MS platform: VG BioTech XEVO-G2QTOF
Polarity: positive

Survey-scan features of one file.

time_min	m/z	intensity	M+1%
7.73	1038.410	3.6e2	67
7.73	580.682	2.0e2	-
7.73	148.060	1.8e2	-
7.73	171.141	1.7e2	-
7.73	329.127	1.2e2	-
7.75	651.133	1.2e2	-
7.76	184.983	3.0e2	-
7.77	449.096	2.0e2	-
7.78	355.104	1.6e2	-
7.78	197.153	1.3e2	-
7.78	225.184	1.3e2	-
7.81	269.207	1.5e2	-
7.81	141.985	1.2e2	-
7.81	130.965	1.7e2	-
7.81	163.151	1.6e2	-
7.81	307.166	1.2e2	-
7.81	90.504	1.2e2	-
7.82	190.958	1.5e2	-
7.82	112.519	1.4e2	-
7.82	181.159	1.4e2	-
7.83	110.021	3.6e2	-
7.83	160.096	1.3e2	-
7.83	469.328	1.9e2	-
7.83	171.149	1.4e2	-
7.84	112.520	2.0e2	-
7.84	130.053	1.7e2	-
7.84	182.960	1.6e2	-
7.85	648.215	1.9e2	-
7.85	251.201	1.6e2	-
7.85	240.160	1.3e2	-
7.86	186.982	2.0e2	-
7.86	319.313	1.9e2	-
7.86	355.099	1.6e2	-
7.86	223.991	1.5e2	-
7.86	195.994	1.4e2	-
7.87	91.503	1.6e2	-
7.87	295.224	1.6e2	-
7.87	140.992	1.3e2	-
7.88	527.184	1.4e2	-
7.88	449.107	3.7e2	-
